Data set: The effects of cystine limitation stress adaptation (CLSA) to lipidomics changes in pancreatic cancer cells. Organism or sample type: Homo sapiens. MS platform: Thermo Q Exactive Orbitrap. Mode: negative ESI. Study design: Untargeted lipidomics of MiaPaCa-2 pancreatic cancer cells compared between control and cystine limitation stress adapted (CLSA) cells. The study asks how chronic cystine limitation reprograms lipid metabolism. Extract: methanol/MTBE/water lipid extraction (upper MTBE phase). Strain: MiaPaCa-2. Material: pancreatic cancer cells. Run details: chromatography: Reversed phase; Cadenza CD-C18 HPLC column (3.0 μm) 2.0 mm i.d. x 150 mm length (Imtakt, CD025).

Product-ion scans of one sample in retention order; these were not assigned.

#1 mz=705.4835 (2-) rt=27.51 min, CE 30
111.449 = 0.059; 152.997 = 0.372; 253.217 = 1.000; 267.233 = 0.800; 268.236 = 0.055; 279.233 = 0.771; 281.249 = 0.889; 296.330 = 0.056; 371.331 = 0.059; 373.288 = 0.062; 415.226 = 0.074; 574.026 = 0.055; 719.842 = 0.062; 752.203 = 0.064

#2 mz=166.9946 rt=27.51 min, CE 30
68.996 = 1.000; 166.994 = 0.135

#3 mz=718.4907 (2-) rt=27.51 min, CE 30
152.997 = 0.188; 253.218 = 0.130; 267.233 = 0.467; 279.233 = 1.000; 280.236 = 0.140; 281.249 = 0.812; 415.226 = 0.048

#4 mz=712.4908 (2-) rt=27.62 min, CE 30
152.997 = 0.161; 253.218 = 0.433; 279.233 = 0.352; 281.249 = 1.000; 282.252 = 0.096; 389.211 = 0.040; 415.226 = 0.049

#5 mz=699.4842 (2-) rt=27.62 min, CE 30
152.997 = 0.204; 227.202 = 0.051; 253.218 = 0.709; 254.221 = 0.085; 279.233 = 0.060; 281.249 = 1.000; 282.252 = 0.130; 389.210 = 0.072

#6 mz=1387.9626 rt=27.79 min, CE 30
96.971 = 0.059; 152.997 = 1.000; 227.202 = 0.187; 241.218 = 0.438; 253.218 = 0.837; 255.233 = 0.219; 267.233 = 0.311; 281.249 = 0.997; 377.210 = 0.130; 389.211 = 0.180; 391.227 = 0.058; 403.226 = 0.073; 407.221 = 0.087; 417.242 = 0.086

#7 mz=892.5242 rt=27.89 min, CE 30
90.918 = 0.952; 97.001 = 0.884; 159.145 = 0.885; 391.320 = 0.929; 430.791 = 0.917; 522.257 = 1.000

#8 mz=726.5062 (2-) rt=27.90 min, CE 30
152.997 = 0.132; 279.233 = 0.276; 281.249 = 1.000; 282.252 = 0.110; 417.241 = 0.048

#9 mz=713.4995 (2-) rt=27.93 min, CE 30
152.997 = 0.159; 253.217 = 0.209; 255.233 = 0.136; 279.233 = 0.140; 281.249 = 1.000; 282.252 = 0.163

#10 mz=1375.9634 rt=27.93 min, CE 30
96.971 = 0.069; 152.997 = 0.843; 227.202 = 0.810; 253.218 = 0.062; 255.233 = 0.964; 281.249 = 1.000; 282.252 = 0.045; 363.195 = 0.210; 381.205 = 0.103; 391.226 = 0.240; 409.236 = 0.110; 417.241 = 0.118; 435.252 = 0.041

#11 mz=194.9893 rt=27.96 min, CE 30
130.994 = 1.000

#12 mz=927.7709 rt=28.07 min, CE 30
298.102 = 0.905; 584.478 = 0.958; 774.200 = 0.888; 860.561 = 0.956; 873.091 = 1.000; 883.186 = 0.966
